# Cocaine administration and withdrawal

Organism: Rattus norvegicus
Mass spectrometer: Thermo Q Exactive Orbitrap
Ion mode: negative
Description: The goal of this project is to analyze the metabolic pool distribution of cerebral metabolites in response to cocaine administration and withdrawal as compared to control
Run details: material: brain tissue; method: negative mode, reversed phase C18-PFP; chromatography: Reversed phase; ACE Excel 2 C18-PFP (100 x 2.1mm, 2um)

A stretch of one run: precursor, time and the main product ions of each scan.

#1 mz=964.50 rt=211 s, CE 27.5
717.05 (626) | 937.50 (205) | 938.25 (1664) | 943.38 (479) | 944.00 (10000) | 946.87 (467) | 949.69 (3047) | 950.34 (2031) | 952.38 (690) | 952.99 (870)

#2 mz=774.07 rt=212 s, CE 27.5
717.07 (359) | 725.75 (250) | 754.22 (1984) | 758.54 (10000) | 760.36 (455) | 762.93 (715)

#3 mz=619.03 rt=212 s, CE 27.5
473.69 (213) | 477.79 (350) | 483.78 (1131) | 527.04 (235) | 603.32 (1694) | 606.65 (10000) | 610.21 (364)

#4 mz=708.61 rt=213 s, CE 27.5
487.45 (399) | 602.51 (239) | 608.82 (264) | 663.91 (798) | 669.52 (683) | 670.44 (228) | 675.58 (528) | 678.57 (3357) | 679.38 (647) | 684.50 (4485) | 685.43 (431) | 691.13 (231) | 692.45 (352) | 693.61 (10000) | 694.48 (761)

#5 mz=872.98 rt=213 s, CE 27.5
766.41 (239) | 779.95 (332) | 780.64 (213) | 785.49 (226) | 822.47 (851) | 828.01 (1562) | 828.65 (6011) | 829.43 (1294) | 833.89 (408) | 834.72 (471) | 849.20 (230) | 850.24 (330) | 854.80 (3445) | 855.65 (2487) | 858.60 (417) | 860.74 (10000) | 861.57 (2030) | 862.24 (243)

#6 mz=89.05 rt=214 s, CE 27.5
88.94 (10000)

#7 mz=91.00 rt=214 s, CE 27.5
59.00 (699) | 70.86 (1208) | 88.86 (333) | 90.96 (10000)

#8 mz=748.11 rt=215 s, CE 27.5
395.28 (213) | 507.00 (484) | 516.79 (1174) | 666.82 (436) | 667.56 (701) | 689.03 (2034) | 690.13 (399) | 692.31 (767) | 693.01 (667) | 698.75 (581) | 699.58 (361) | 703.45 (9609) | 704.20 (1444) | 708.26 (411) | 709.07 (268) | 710.01 (1630) | 710.88 (1528) | 711.92 (416) | 714.36 (10000) | 715.01 (3264) | 721.51 (511) | 724.95 (261) | 727.82 (349) | 728.51 (1019) | 729.93 (247) | 732.21 (5156) | 732.81 (4321) | 733.55 (281) | 735.65 (317) | 736.84 (3088) | 737.51 (733)

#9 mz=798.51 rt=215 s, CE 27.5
660.28 (268) | 708.82 (403) | 749.83 (571) | 753.73 (577) | 754.39 (6382) | 760.79 (925) | 765.30 (10000) | 766.49 (503) | 767.63 (308) | 775.80 (1699) | 778.97 (298) | 783.28 (3640) | 787.75 (867)

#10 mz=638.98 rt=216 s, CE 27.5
467.07 (212) | 472.63 (327) | 507.01 (413) | 510.96 (283) | 516.85 (4363) | 517.64 (452) | 532.73 (256) | 541.46 (273) | 596.59 (443) | 598.02 (268) | 599.55 (894) | 600.32 (298) | 603.30 (10000) | 604.18 (201) | 608.43 (899) | 609.28 (395) | 612.15 (4814) | 612.92 (378) | 617.81 (802) | 618.49 (294) | 620.00 (206) | 622.39 (294) | 623.18 (329) | 624.26 (323) | 625.93 (1082) | 626.53 (5830) | 628.63 (324) | 630.05 (3079)

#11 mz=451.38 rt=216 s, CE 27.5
225.14 (10000) | 226.17 (1428) | 309.28 (251) | 333.28 (275) | 351.22 (341) | 367.25 (1472) | 368.50 (217) | 433.25 (5332) | 434.31 (1332)

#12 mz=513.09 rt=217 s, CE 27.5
229.07 (208) | 401.45 (256) | 424.22 (313) | 434.26 (204) | 451.47 (10000) | 468.42 (596) | 494.10 (659) | 495.20 (1331) | 496.48 (414) | 500.76 (531)

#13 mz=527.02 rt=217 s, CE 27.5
184.07 (798) | 220.13 (524) | 222.79 (959) | 255.78 (526) | 257.10 (572) | 276.43 (432) | 301.13 (1113) | 303.28 (1415) | 317.18 (486) | 339.25 (584) | 346.05 (739) | 353.93 (498) | 356.17 (400) | 364.96 (587) | 368.18 (861) | 399.39 (426) | 408.16 (818) | 409.10 (619) | 451.39 (10000) | 456.46 (865) | 465.16 (1227) | 467.14 (391) | 468.13 (961) | 477.17 (1147) | 482.43 (3755) | 483.19 (3967) | 483.95 (659) | 488.60 (673) | 490.32 (1045) | 495.21 (1255) | 498.24 (770) | 508.21 (2690) | 509.31 (2117) | 510.52 (1699) | 511.21 (581) | 519.41 (1107)

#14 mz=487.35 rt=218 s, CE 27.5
162.06 (206) | 265.20 (213) | 267.82 (632) | 287.18 (203) | 301.58 (292) | 337.17 (319) | 355.34 (709) | 356.12 (217) | 364.71 (243) | 368.41 (345) | 372.24 (692) | 381.25 (546) | 394.47 (612) | 395.17 (399) | 400.77 (212) | 410.12 (293) | 411.27 (931) | 412.31 (9966) | 413.30 (2202) | 415.22 (428) | 423.44 (223) | 424.99 (2905) | 425.90 (518) | 427.43 (214) | 441.78 (1213) | 443.40 (2114) | 444.17 (1088) | 451.26 (10000) | 452.40 (2120) | 454.67 (279) | 455.34 (573) | 458.13 (464) | 468.35 (1608) | 469.26 (3799) | 470.22 (1201)

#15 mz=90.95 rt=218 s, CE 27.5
58.96 (421) | 70.97 (930) | 89.00 (284) | 90.92 (10000)

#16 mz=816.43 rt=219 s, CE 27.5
446.20 (771) | 456.43 (1067) | 457.22 (340) | 491.79 (2296) | 492.49 (655) | 585.64 (656) | 603.19 (829) | 604.41 (603) | 617.13 (370) | 643.07 (550) | 663.36 (943) | 664.57 (426) | 682.30 (370) | 699.53 (365) | 717.53 (401) | 725.50 (378) | 753.56 (466) | 757.47 (2410) | 758.44 (417) | 762.71 (373) | 771.38 (507) | 779.39 (893) | 780.02 (816) | 785.73 (915) | 792.46 (627) | 796.31 (5332) | 797.25 (1964) | 798.21 (709) | 799.06 (863) | 800.74 (10000) | 801.55 (3552) | 803.30 (1613) | 805.21 (3049) | 806.20 (2754) | 807.70 (3467) | 809.09 (377)

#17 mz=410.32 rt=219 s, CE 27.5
127.94 (3044) | 129.03 (202) | 219.22 (1110) | 263.10 (6025) | 264.21 (868) | 281.11 (5586) | 282.23 (842) | 329.11 (258) | 348.30 (463) | 365.57 (302) | 366.23 (368) | 367.07 (500) | 374.31 (371) | 391.61 (1077) | 392.22 (10000) | 393.21 (2003)

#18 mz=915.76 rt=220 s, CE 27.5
871.32 (752) | 872.35 (448) | 897.72 (1011) | 898.59 (573) | 906.79 (10000) | 907.69 (1666)

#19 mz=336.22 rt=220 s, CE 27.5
163.22 (217) | 167.17 (302) | 175.14 (265) | 199.16 (292) | 206.24 (294) | 214.98 (200) | 216.08 (315) | 217.15 (7729) | 218.02 (1245) | 231.33 (229) | 241.03 (202) | 243.16 (1503) | 247.14 (318) | 248.13 (526) | 254.99 (347) | 256.17 (758) | 261.23 (6934) | 262.08 (1230) | 274.13 (10000) | 275.12 (2206) | 279.23 (903) | 286.68 (270) | 292.18 (4233) | 293.23 (2764) | 294.88 (270) | 300.26 (234) | 308.55 (300) | 317.07 (884) | 318.25 (6436) | 319.26 (1006)

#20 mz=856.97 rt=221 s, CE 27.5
473.77 (244) | 693.75 (224) | 702.11 (235) | 708.71 (500) | 717.03 (1724) | 746.40 (226) | 792.98 (1798) | 797.14 (10000) | 798.09 (252) | 801.18 (746) | 801.93 (1481) | 840.13 (439) | 843.80 (1661) | 844.77 (223)

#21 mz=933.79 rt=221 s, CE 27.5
539.14 (234) | 591.39 (708) | 592.35 (392) | 637.25 (501) | 646.01 (493) | 674.14 (226) | 675.16 (549) | 681.63 (2729) | 682.54 (524) | 700.80 (575) | 701.71 (388) | 710.08 (10000) | 711.03 (1381) | 758.80 (546) | 759.85 (341) | 767.46 (648) | 768.31 (297) | 833.81 (656) | 834.65 (346) | 856.76 (216) | 902.16 (253) | 903.08 (236) | 912.60 (205) | 915.76 (277) | 916.76 (433) | 924.56 (1143) | 925.55 (380)

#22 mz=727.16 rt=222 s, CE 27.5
483.69 (232) | 674.19 (367) | 696.04 (1699) | 696.91 (248) | 700.10 (514) | 706.78 (1396) | 707.41 (462) | 708.45 (432) | 711.30 (10000) | 712.48 (210) | 713.42 (210) | 714.42 (306) | 715.67 (612) | 716.79 (316)

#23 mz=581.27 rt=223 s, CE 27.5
462.24 (282) | 464.03 (251) | 467.90 (204) | 473.78 (610) | 477.73 (2236) | 478.52 (1799) | 483.88 (4946) | 485.40 (266) | 564.04 (353) | 565.27 (1940) | 566.56 (518) | 568.84 (10000) | 570.25 (1127) | 572.44 (352)

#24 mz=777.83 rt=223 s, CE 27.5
483.99 (219) | 717.12 (680) | 718.11 (216) | 726.21 (1183) | 727.19 (243) | 753.45 (212) | 757.60 (1342) | 758.37 (498) | 762.10 (10000) | 763.11 (331) | 764.17 (512) | 766.51 (529)

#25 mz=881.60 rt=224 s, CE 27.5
652.14 (363) | 655.98 (2179) | 656.82 (806) | 693.17 (420) | 708.74 (947) | 732.58 (251) | 753.04 (320) | 766.64 (1082) | 769.38 (311) | 775.60 (732) | 780.39 (235) | 788.35 (292) | 789.55 (418) | 792.53 (4170) | 793.36 (2349) | 817.24 (246) | 821.67 (7979) | 822.53 (3464) | 824.07 (341) | 825.95 (2612) | 826.56 (2698) | 834.62 (432) | 836.32 (270) | 843.13 (1313) | 844.28 (1417) | 847.92 (10000) | 848.72 (9194) | 852.58 (327) | 859.95 (749) | 862.22 (345) | 863.15 (227) | 867.08 (354) | 868.29 (794) | 871.02 (1511) | 871.70 (599) | 872.45 (325)

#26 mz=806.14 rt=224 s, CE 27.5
717.18 (344) | 726.31 (263) | 786.14 (1276) | 786.87 (362) | 789.92 (503) | 790.68 (10000) | 795.00 (742)

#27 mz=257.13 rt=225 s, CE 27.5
195.12 (4993) | 196.19 (651) | 239.17 (10000) | 240.22 (1300)

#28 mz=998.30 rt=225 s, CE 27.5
648.31 (316) | 709.94 (598) | 710.64 (289) | 719.30 (828) | 720.41 (366) | 736.68 (323) | 738.56 (565) | 745.57 (2983) | 746.43 (760) | 765.28 (1222) | 765.99 (321) | 774.10 (10000) | 774.98 (1305) | 775.59 (424) | 822.64 (608) | 831.47 (616) | 832.34 (224) | 897.72 (790) | 898.69 (289) | 904.81 (303) | 933.53 (329) | 960.23 (379) | 979.61 (592) | 980.40 (273) | 988.63 (1793) | 989.52 (223)

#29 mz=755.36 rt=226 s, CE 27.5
717.52 (415) | 729.06 (314) | 731.03 (303) | 735.49 (1436) | 737.49 (273) | 739.64 (10000) | 740.26 (4009) | 744.33 (1768)

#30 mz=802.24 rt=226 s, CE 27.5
506.84 (206) | 511.22 (212) | 516.78 (313) | 604.93 (252) | 660.34 (311) | 687.18 (654) | 688.40 (375) | 693.90 (278) | 708.66 (1306) | 753.17 (337) | 757.69 (5303) | 758.54 (353) | 764.21 (1758) | 764.99 (263) | 766.66 (572) | 768.21 (2722) | 768.82 (10000) | 769.72 (814) | 775.34 (1791) | 776.01 (2310) | 779.46 (1006) | 780.18 (401) | 782.33 (526) | 784.50 (338) | 785.86 (374) | 786.51 (3635) | 787.25 (809) | 788.36 (327) | 789.07 (291) | 790.95 (657) | 791.58 (555)
